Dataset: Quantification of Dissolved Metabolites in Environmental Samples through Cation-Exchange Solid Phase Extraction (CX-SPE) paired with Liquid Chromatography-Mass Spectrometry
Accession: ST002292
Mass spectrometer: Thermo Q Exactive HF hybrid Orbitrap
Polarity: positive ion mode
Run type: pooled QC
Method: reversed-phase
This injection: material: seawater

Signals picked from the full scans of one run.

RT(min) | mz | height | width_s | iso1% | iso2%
11.34 | 102.092 | 1.5e5 | 7 | - | -
11.35 | 303.232 | 4.7e5 | 3 | 22 | -
11.35 | 348.290 | 1.6e5 | 3 | 27 | -
11.35 | 320.259 | 1.1e5 | 3 | 23 | -
11.35 | 124.041 | 1.1e5 | 46 | - | -
11.35 | 305.248 | 8.7e4 | 4 | - | -
11.35 | 327.253 | 4.0e5 | 3 | 21 | -
11.36 | 247.133 | 1.3e5 | 6 | - | -
11.37 | 425.215 | 9.6e4 | 3 | - | -
11.37 | 448.291 | 7.6e4 | 3 | - | -
11.38 | 403.233 | 2.5e5 | 3 | 23 | -
11.39 | 111.021 | 3.9e5 | 67 | - | -
11.39 | 340.264 | 2.2e5 | 3 | 21 | -
11.39 | 102.092 | 1.3e5 | 3 | - | -
11.41 | 111.021 | 3.8e5 | 2 | - | -
11.42 | 209.077 | 1.4e5 | 10 | - | -
11.42 | 167.549 | 1.1e5 | 73 | - | -
11.43 | 102.041 | 8.7e4 | 4 | - | -
11.44 | 257.227 | 1.2e5 | 4 | - | -
11.45 | 124.544 | 6.0e5 | 415 | - | -
11.45 | 188.563 | 2.9e5 | 2 | - | -
11.46 | 123.046 | 4.0e5 | 385 | - | -
11.46 | 246.659 | 3.5e5 | 3 | 30 | -
11.46 | 226.146 | 1.9e5 | 3 | 34 | -
11.47 | 188.563 | 3.0e5 | 5 | - | -
11.47 | 415.237 | 8.1e4 | 3 | - | -
11.47 | 331.284 | 9.6e4 | 3 | - | -
11.48 | 181.014 | 8.1e4 | 4 | - | -
11.48 | 102.092 | 1.6e5 | 6 | - | -
11.50 | 111.021 | 4.0e5 | 10 | - | -
11.52 | 280.264 | 8.5e4 | 3 | - | -
11.53 | 102.092 | 1.3e5 | 2 | - | -
11.55 | 102.092 | 1.4e5 | 4 | - | -
11.57 | 114.017 | 3.4e5 | 363 | - | -
11.57 | 95.050 | 1.9e5 | 14 | - | -
11.57 | 256.264 | 4.2e5 | 4 | 16 | -
11.58 | 209.043 | 3.0e5 | 417 | - | -
11.59 | 285.221 | 3.1e5 | 8 | - | -
11.60 | 336.326 | 1.0e5 | 4 | - | -
11.61 | 102.028 | 1.0e5 | 6 | - | -
11.61 | 309.908 | 7.9e4 | 123 | - | -
11.62 | 102.092 | 1.3e5 | 1 | - | -
11.62 | 102.041 | 1.1e5 | 4 | - | -
11.64 | 192.062 | 1.9e5 | 392 | - | -
11.64 | 102.092 | 1.7e5 | 6 | - | -
11.64 | 94.546 | 1.5e5 | 8 | - | -
11.64 | 91.030 | 1.3e5 | 5 | - | -
11.65 | 109.522 | 1.2e5 | 397 | - | -
11.66 | 168.010 | 8.7e4 | 302 | - | -
11.66 | 296.971 | 3.2e5 | 385 | 12 | -
11.66 | 288.939 | 8.9e4 | 303 | - | -
11.67 | 270.279 | 2.8e5 | 3 | 21 | -
11.68 | 282.279 | 7.9e4 | 3 | - | -
11.69 | 111.021 | 4.3e5 | 8 | - | -
11.69 | 188.564 | 2.9e5 | 14 | - | -
11.69 | 476.280 | 8.9e4 | 8 | - | -
11.70 | 181.014 | 8.1e4 | 7 | - | -
11.71 | 102.027 | 1.0e5 | 3 | - | -
11.71 | 305.248 | 1.7e5 | 5 | 29 | -
11.75 | 225.030 | 2.5e5 | 456 | - | -
11.76 | 102.092 | 1.4e5 | 5 | - | -
11.76 | 485.113 | 1.8e5 | 3 | 28 | 30
11.76 | 95.050 | 1.7e5 | 12 | - | -
11.76 | 91.030 | 1.5e5 | 8 | - | -
11.76 | 102.027 | 9.9e4 | 4 | - | -
11.77 | 480.158 | 3.8e5 | 3 | 28 | 20
11.77 | 463.131 | 3.5e5 | 3 | 24 | 22
11.77 | 508.189 | 1.2e5 | 3 | 34 | -
11.77 | 297.083 | 1.1e5 | 2 | - | -
11.77 | 223.064 | 1.0e5 | 3 | - | -
11.77 | 445.120 | 9.3e4 | 3 | 38 | -
11.77 | 371.101 | 7.6e4 | 3 | - | -
11.78 | 94.546 | 1.4e5 | 11 | - | -
11.78 | 111.021 | 3.8e5 | 4 | - | -
11.78 | 102.041 | 8.8e4 | 3 | - | -
11.80 | 283.263 | 4.7e5 | 4 | 21 | -
11.80 | 265.253 | 1.0e5 | 4 | - | -
11.80 | 420.290 | 9.4e4 | 3 | 30 | -
11.84 | 188.563 | 2.8e5 | 7 | - | -
11.85 | 209.077 | 1.5e5 | 7 | - | -
11.85 | 102.028 | 9.0e4 | 3 | - | -
11.87 | 171.138 | 2.6e5 | 3 | 12 | -
11.87 | 403.306 | 1.9e5 | 3 | 31 | -
11.87 | 448.364 | 1.7e5 | 3 | 22 | -
11.89 | 102.092 | 1.3e5 | 8 | - | -
11.90 | 124.041 | 1.1e5 | 16 | - | -
11.91 | 111.021 | 4.0e5 | 13 | - | -
11.91 | 282.279 | 3.4e5 | 4 | 20 | -
11.92 | 181.014 | 8.4e4 | 13 | - | -
11.94 | 102.092 | 1.5e5 | 2 | - | -
11.94 | 352.321 | 1.4e5 | 4 | 28 | -
11.95 | 270.279 | 1.1e5 | 5 | 21 | -
11.95 | 95.050 | 1.6e5 | 12 | - | -
11.95 | 102.028 | 9.6e4 | 10 | - | -
11.96 | 188.564 | 2.5e5 | 3 | - | -
11.96 | 326.306 | 9.9e4 | 3 | - | -
11.97 | 102.092 | 1.3e5 | 3 | - | -
11.97 | 200.008 | 2.8e5 | 456 | - | -
11.98 | 377.248 | 1.8e5 | 4 | 21 | -
11.98 | 181.014 | 7.8e4 | 3 | - | -
11.99 | 102.041 | 1.1e5 | 13 | - | -
12.00 | 188.563 | 2.7e5 | 4 | - | -
12.00 | 91.030 | 1.7e5 | 17 | - | -
12.00 | 353.121 | 8.8e4 | 3 | - | -
12.02 | 423.243 | 9.3e4 | 3 | - | -
12.02 | 102.092 | 1.3e5 | 7 | - | -
12.02 | 181.014 | 8.1e4 | 1 | - | -
12.04 | 188.563 | 3.0e5 | 2 | - | -
12.05 | 451.275 | 1.5e5 | 6 | - | -
12.05 | 212.032 | 9.8e4 | 381 | - | -
12.05 | 181.014 | 8.0e4 | 4 | - | -
12.06 | 406.217 | 4.7e5 | 6 | 31 | 9
12.07 | 124.041 | 9.6e4 | 13 | - | -
12.07 | 288.039 | 8.1e4 | 208 | - | -
12.08 | 188.563 | 2.6e5 | 2 | - | -
12.09 | 260.675 | 5.3e5 | 3 | 28 | -
12.09 | 356.316 | 1.1e5 | 3 | - | -
12.09 | 359.316 | 1.8e5 | 3 | 22 | -
12.09 | 367.246 | 1.2e5 | 3 | - | -
12.09 | 443.268 | 1.1e5 | 3 | - | -
12.09 | 310.311 | 9.3e4 | 13 | - | -
12.10 | 240.162 | 3.5e5 | 3 | 29 | -
12.10 | 188.563 | 2.6e5 | 1 | - | -
12.10 | 94.546 | 1.3e5 | 14 | - | -
12.11 | 479.096 | 1.4e5 | 10 | - | -
12.13 | 188.563 | 2.8e5 | 2 | - | -
12.16 | 102.027 | 9.1e4 | 3 | - | -
12.16 | 126.542 | 7.9e4 | 61 | - | -
12.17 | 91.030 | 1.7e5 | 23 | - | -
12.17 | 181.014 | 9.7e4 | 5 | - | -
12.18 | 308.295 | 1.1e5 | 8 | - | -
12.19 | 188.563 | 2.4e5 | 7 | - | -
12.19 | 109.023 | 3.0e5 | 393 | - | -
12.19 | 354.337 | 1.4e5 | 4 | 29 | -
12.20 | 209.077 | 1.4e5 | 31 | - | -
12.21 | 102.092 | 1.5e5 | 8 | - | -
12.21 | 377.229 | 8.5e4 | 2 | - | -
12.22 | 111.021 | 4.3e5 | 11 | - | -
12.24 | 384.326 | 1.0e5 | 3 | 25 | -
12.24 | 271.274 | 2.7e5 | 3 | 21 | -
12.25 | 451.275 | 4.7e5 | 3 | 36 | -
12.25 | 95.050 | 1.6e5 | 13 | - | -
12.25 | 427.369 | 1.5e5 | 3 | 26 | -
12.25 | 423.243 | 1.3e5 | 3 | 25 | -
12.25 | 263.612 | 7.6e4 | 4 | - | -
12.26 | 181.014 | 8.3e4 | 3 | - | -
12.27 | 479.096 | 2.4e5 | 5 | - | -
12.27 | 102.041 | 9.8e4 | 8 | - | -
12.28 | 480.099 | 7.9e4 | 4 | - | -
12.32 | 181.014 | 8.6e4 | 3 | - | -
12.34 | 95.050 | 1.4e5 | 3 | - | -
12.35 | 196.017 | 4.7e5 | 392 | - | -
12.35 | 181.014 | 9.8e4 | 10 | - | -
12.37 | 310.310 | 4.7e5 | 3 | 24 | -
12.37 | 124.041 | 9.9e4 | 13 | - | -
12.37 | 111.021 | 5.1e5 | 10 | - | -
12.40 | 188.563 | 2.4e5 | 3 | - | -
12.42 | 123.545 | 1.9e5 | 293 | - | -
12.42 | 102.027 | 1.0e5 | 6 | - | -
12.46 | 102.027 | 1.0e5 | 9 | - | -
12.48 | 102.092 | 1.4e5 | 2 | - | -
12.48 | 188.563 | 2.4e5 | 7 | - | -
12.50 | 462.343 | 7.8e4 | 4 | - | -
12.51 | 181.014 | 1.0e5 | 4 | - | -
12.51 | 334.311 | 8.7e4 | 4 | - | -
12.51 | 554.176 | 4.1e5 | 3 | 41 | 24
12.51 | 371.101 | 1.1e5 | 3 | - | -
12.52 | 110.522 | 4.2e5 | 397 | - | -
12.52 | 91.030 | 1.7e5 | 17 | - | -
12.52 | 124.041 | 9.6e4 | 1 | - | -
12.52 | 236.172 | 8.6e4 | 4 | - | -
12.52 | 94.546 | 1.3e5 | 9 | - | -
12.54 | 102.092 | 1.5e5 | 4 | - | -
12.54 | 123.551 | 1.4e5 | 269 | - | -
12.56 | 95.050 | 1.4e5 | 37 | - | -
12.57 | 124.041 | 8.4e4 | 8 | - | -
12.57 | 181.014 | 8.6e4 | 3 | - | -
12.58 | 431.385 | 2.1e5 | 3 | 25 | -
12.58 | 102.092 | 1.2e5 | 3 | - | -
12.58 | 226.180 | 2.7e5 | 3 | 15 | -
12.58 | 405.279 | 1.5e5 | 4 | 31 | -
12.58 | 209.154 | 1.4e5 | 3 | - | -
12.59 | 408.309 | 9.2e4 | 3 | - | -
12.61 | 384.326 | 4.5e5 | 3 | 30 | -
12.61 | 298.311 | 1.3e5 | 5 | 24 | -
12.63 | 508.421 | 1.6e5 | 3 | - | -
12.65 | 102.092 | 1.4e5 | 4 | - | -
12.66 | 188.563 | 2.5e5 | 5 | - | -
12.66 | 324.326 | 8.2e4 | 4 | - | -
12.66 | 297.279 | 8.4e4 | 3 | - | -
12.68 | 188.563 | 2.0e5 | 3 | - | -
12.68 | 390.322 | 1.2e5 | 3 | - | -
12.68 | 283.263 | 8.4e4 | 5 | - | -
12.68 | 395.277 | 4.0e5 | 3 | 23 | -
12.70 | 464.395 | 2.5e5 | 3 | 36 | -
12.70 | 431.385 | 2.3e5 | 3 | 25 | -
12.70 | 408.309 | 1.3e5 | 4 | 22 | -
12.70 | 244.191 | 3.7e5 | 3 | 13 | -
12.70 | 226.180 | 3.2e5 | 4 | 14 | -
12.70 | 198.185 | 8.6e4 | 3 | - | -
12.71 | 114.559 | 1.4e5 | 205 | - | -
12.71 | 102.092 | 1.4e5 | 9 | - | -
12.71 | 209.154 | 1.4e5 | 4 | - | -
12.71 | 94.546 | 1.2e5 | 7 | - | -
12.71 | 384.347 | 1.2e5 | 3 | 37 | -
12.71 | 181.014 | 1.0e5 | 8 | - | -
12.72 | 124.041 | 8.6e4 | 6 | - | -
12.73 | 410.363 | 1.1e5 | 3 | - | -
12.74 | 188.563 | 1.8e5 | 2 | - | -
12.75 | 326.378 | 1.0e5 | 10 | - | -
12.75 | 336.326 | 6.0e5 | 3 | 23 | -
12.76 | 188.563 | 2.1e5 | 3 | - | -
12.78 | 181.014 | 9.6e4 | 4 | - | -
12.78 | 420.369 | 2.6e5 | 3 | 22 | -
12.78 | 534.437 | 8.7e4 | 3 | 34 | -
12.79 | 102.027 | 9.0e4 | 7 | - | -
12.80 | 324.326 | 9.0e4 | 4 | - | -
12.81 | 91.030 | 1.7e5 | 3 | - | -
12.82 | 124.041 | 8.5e4 | 12 | - | -
12.84 | 91.030 | 1.6e5 | 4 | - | -
12.85 | 490.411 | 1.5e5 | 3 | 29 | -
12.85 | 378.222 | 1.1e5 | 4 | - | -
12.86 | 102.041 | 8.6e4 | 9 | - | -
12.86 | 386.342 | 3.1e5 | 4 | 32 | -
12.86 | 188.563 | 2.2e5 | 15 | - | -
12.87 | 326.378 | 1.6e5 | 5 | 27 | -
12.90 | 94.546 | 1.2e5 | 5 | - | -
12.90 | 91.030 | 1.7e5 | 2 | - | -
12.91 | 421.293 | 2.8e5 | 4 | 25 | -
12.91 | 371.316 | 1.0e5 | 3 | - | -
12.91 | 181.014 | 9.9e4 | 4 | - | -
12.91 | 416.337 | 1.3e5 | 3 | 23 | -
12.93 | 446.384 | 1.6e5 | 3 | 36 | -
12.93 | 209.987 | 9.9e4 | 468 | - | -
12.93 | 124.041 | 8.6e4 | 3 | - | -
12.93 | 313.329 | 2.3e5 | 5 | - | -
12.94 | 111.021 | 4.8e5 | 37 | - | -
12.97 | 181.014 | 1.1e5 | 6 | - | -
12.98 | 94.546 | 1.2e5 | 2 | - | -
13.00 | 102.092 | 1.2e5 | 2 | - | -
13.02 | 124.041 | 8.0e4 | 9 | - | -
13.04 | 510.280 | 2.9e5 | 3 | 40 | 13
13.04 | 95.050 | 1.2e5 | 4 | - | -
13.04 | 555.337 | 1.1e5 | 3 | 38 | -
13.05 | 181.048 | 2.2e5 | 325 | - | -
13.05 | 181.014 | 1.3e5 | 1 | - | -
13.06 | 422.294 | 2.2e5 | 3 | 29 | -
13.06 | 463.321 | 1.8e5 | 3 | 30 | -
13.06 | 113.036 | 9.8e4 | 7 | - | -
13.06 | 242.199 | 8.6e4 | 3 | - | -
13.06 | 229.675 | 6.1e5 | 3 | 28 | -
13.06 | 321.315 | 4.8e5 | 3 | 23 | -
13.06 | 111.541 | 3.4e5 | 9 | - | -
13.06 | 383.400 | 2.3e5 | 4 | 23 | -
13.06 | 360.324 | 1.6e5 | 3 | - | -
13.06 | 237.661 | 1.2e5 | 3 | 36 | -
13.06 | 465.269 | 8.3e4 | 3 | - | -
13.06 | 270.701 | 8.2e4 | 2 | - | -
13.07 | 143.060 | 4.6e5 | 286 | - | -
13.07 | 138.995 | 1.5e5 | 326 | - | -
13.07 | 105.045 | 1.2e5 | 320 | - | -
13.08 | 391.284 | 7.1e5 | 3 | 25 | -
13.08 | 413.266 | 2.0e5 | 3 | 26 | -
13.08 | 436.342 | 1.8e5 | 3 | 28 | -
13.08 | 91.030 | 1.7e5 | 20 | - | -
13.08 | 102.092 | 1.5e5 | 7 | - | -
13.08 | 94.546 | 1.3e5 | 8 | - | -
13.09 | 104.037 | 7.7e4 | 237 | - | -
13.09 | 95.050 | 1.2e5 | 11 | - | -
13.10 | 392.237 | 2.6e5 | 3 | 31 | -
13.12 | 628.195 | 3.0e5 | 3 | 46 | 30
13.13 | 181.014 | 1.1e5 | 13 | - | -
13.16 | 130.533 | 2.3e5 | 247 | - | -
13.16 | 102.092 | 1.4e5 | 3 | - | -
13.19 | 423.308 | 2.0e5 | 3 | 22 | -
13.20 | 352.357 | 7.9e4 | 6 | - | -
13.21 | 102.027 | 9.7e4 | 3 | - | -
13.21 | 492.426 | 7.9e4 | 3 | 31 | -
13.23 | 111.021 | 5.7e5 | 15 | - | -
13.26 | 102.041 | 8.4e4 | 8 | - | -
13.27 | 95.050 | 1.1e5 | 2 | - | -
13.28 | 188.563 | 1.8e5 | 4 | - | -
13.28 | 448.400 | 7.8e4 | 3 | 39 | -
13.29 | 95.050 | 1.2e5 | 3 | - | -
13.30 | 91.030 | 1.7e5 | 5 | - | -
13.30 | 102.092 | 1.4e5 | 10 | - | -
13.34 | 111.021 | 5.8e5 | 7 | - | -
13.38 | 102.092 | 1.4e5 | 6 | - | -
13.38 | 95.050 | 1.2e5 | 8 | - | -
13.40 | 91.030 | 1.5e5 | 5 | - | -
13.41 | 188.563 | 2.1e5 | 16 | - | -
13.43 | 102.027 | 9.1e4 | 17 | - | -
13.44 | 205.017 | 1.8e5 | 208 | - | -
13.45 | 124.041 | 7.8e4 | 11 | - | -
13.47 | 340.357 | 6.4e5 | 3 | 26 | -
13.47 | 102.092 | 1.5e5 | 3 | - | -
13.51 | 91.030 | 1.8e5 | 5 | - | -
13.52 | 102.092 | 1.4e5 | 3 | - | -
13.52 | 95.050 | 1.0e5 | 2 | - | -
13.53 | 102.041 | 8.5e4 | 19 | - | -
13.54 | 111.021 | 5.9e5 | 23 | - | -
13.55 | 95.050 | 1.2e5 | 10 | - | -
13.55 | 102.092 | 1.3e5 | 3 | - | -
13.56 | 94.546 | 1.1e5 | 12 | - | -
13.58 | 91.030 | 1.7e5 | 3 | - | -
13.65 | 702.214 | 2.4e5 | 2 | 53 | 32
13.67 | 193.974 | 8.0e4 | 247 | - | -
13.68 | 91.030 | 1.6e5 | 4 | - | -
13.71 | 188.563 | 1.8e5 | 22 | - | -
13.72 | 102.092 | 1.4e5 | 14 | - | -
13.72 | 368.154 | 1.1e5 | 3 | - | -
13.73 | 91.030 | 1.7e5 | 9 | - | -
13.80 | 447.347 | 1.2e5 | 1 | - | -
13.85 | 576.466 | 9.5e4 | 3 | 32 | -
13.86 | 553.390 | 1.2e5 | 3 | 35 | -
13.87 | 102.092 | 1.5e5 | 15 | - | -
13.91 | 91.030 | 1.7e5 | 5 | - | -
13.95 | 91.030 | 1.8e5 | 2 | - | -
13.96 | 368.389 | 1.3e5 | 4 | 25 | -
14.00 | 102.041 | 8.4e4 | 10 | - | -
14.01 | 188.563 | 1.7e5 | 39 | - | -
14.02 | 141.983 | 7.6e4 | 184 | - | -
14.11 | 776.233 | 1.6e5 | 3 | 76 | 48
14.12 | 91.030 | 1.8e5 | 14 | - | -
14.13 | 484.473 | 1.5e5 | 5 | 37 | -
14.15 | 564.430 | 1.0e5 | 3 | 33 | -
14.18 | 95.050 | 9.6e4 | 94 | - | -
14.21 | 91.030 | 1.6e5 | 6 | - | -
14.21 | 316.154 | 8.5e4 | 301 | - | -
14.26 | 382.441 | 1.8e5 | 11 | - | -
14.31 | 139.988 | 2.2e5 | 234 | - | -
14.31 | 411.362 | 7.9e4 | 3 | - | -
14.31 | 91.030 | 1.7e5 | 2 | - | -
14.33 | 112.018 | 2.6e5 | 196 | - | -
14.38 | 111.021 | 6.4e5 | 128 | - | -
14.41 | 559.518 | 3.0e5 | 3 | 32 | 7
14.41 | 582.594 | 2.0e5 | 4 | 39 | -
14.46 | 91.030 | 1.7e5 | 8 | - | -
14.51 | 850.251 | 1.1e5 | 3 | 84 | 66
14.52 | 131.534 | 5.6e5 | 203 | - | -
14.53 | 181.014 | 1.5e5 | 161 | - | -
14.55 | 132.531 | 2.4e5 | 171 | - | -
14.58 | 91.030 | 1.8e5 | 6 | - | -
14.60 | 91.030 | 1.6e5 | 2 | - | -
14.60 | 614.518 | 5.4e5 | 3 | 36 | 7
14.60 | 318.210 | 2.5e5 | 3 | 39 | -
14.60 | 553.369 | 1.3e5 | 3 | 39 | -
14.60 | 338.723 | 1.1e5 | 3 | 52 | -
14.67 | 91.030 | 1.6e5 | 8 | - | -
14.70 | 110.060 | 1.5e5 | 425 | - | -
14.71 | 610.184 | 7.0e5 | 3 | 47 | 29
14.73 | 210.113 | 1.3e5 | 315 | - | -
14.75 | 587.549 | 2.2e5 | 5 | 41 | -
14.75 | 610.625 | 1.3e5 | 5 | 49 | -
14.82 | 207.018 | 7.9e4 | 176 | - | -
14.86 | 762.559 | 3.3e5 | 3 | 52 | 14
14.86 | 412.744 | 8.9e4 | 2 | 52 | -
14.86 | 685.436 | 2.0e5 | 3 | 57 | -
14.87 | 214.943 | 1.6e5 | 299 | - | -
14.92 | 91.030 | 1.4e5 | 2 | - | -
14.97 | 91.030 | 1.5e5 | 3 | - | -
15.00 | 91.030 | 1.5e5 | 12 | - | -
15.06 | 152.107 | 2.6e5 | 415 | - | -
15.06 | 216.940 | 1.2e5 | 261 | - | -
15.08 | 593.598 | 2.0e5 | 5 | 43 | -
15.11 | 684.203 | 4.2e5 | 3 | 55 | 40
15.12 | 210.205 | 7.8e4 | 291 | - | -
15.15 | 679.431 | 1.5e5 | 3 | 47 | -
15.20 | 132.048 | 1.4e5 | 352 | - | -
15.22 | 233.872 | 1.0e5 | 159 | - | -
15.29 | 647.459 | 4.9e5 | 4 | 45 | 11
15.30 | 91.030 | 1.4e5 | 5 | - | -
15.33 | 231.875 | 1.1e5 | 144 | - | -
15.33 | 110.522 | 1.0e5 | 6 | - | -
15.43 | 110.522 | 9.1e4 | 3 | - | -
15.43 | 91.030 | 1.5e5 | 86 | - | -
15.50 | 758.222 | 2.0e5 | 4 | 67 | 50
15.56 | 110.522 | 8.3e4 | 3 | - | -
15.61 | 209.107 | 1.6e5 | 348 | - | -
15.62 | 110.522 | 9.2e4 | 4 | - | -
15.63 | 107.050 | 4.8e5 | 467 | - | -
15.66 | 206.154 | 2.9e5 | 404 | - | -
15.69 | 110.522 | 8.0e4 | 15 | - | -
15.69 | 264.159 | 1.4e5 | 282 | - | -
15.72 | 568.567 | 2.9e5 | 8 | 39 | -
15.83 | 832.241 | 1.1e5 | 5 | 73 | 55
16.05 | 155.154 | 3.0e5 | 368 | - | -
16.07 | 101.116 | 3.5e5 | 365 | - | -
16.27 | 596.598 | 7.5e4 | 7 | 46 | -
16.28 | 132.102 | 2.3e5 | 353 | - | -
16.35 | 181.011 | 1.1e5 | 99 | - | -
16.69 | 233.201 | 8.6e4 | 290 | 17 | -
16.77 | 223.988 | 2.4e5 | 465 | - | -
16.85 | 187.126 | 3.2e5 | 334 | - | -
16.85 | 104.107 | 1.0e5 | 162 | - | -
16.86 | 203.933 | 7.8e4 | 106 | - | -
16.88 | 432.238 | 1.1e5 | 231 | - | -
16.94 | 97.084 | 8.7e4 | 108 | - | -
17.03 | 229.068 | 2.6e5 | 221 | - | -
17.15 | 162.907 | 1.0e5 | 105 | - | -
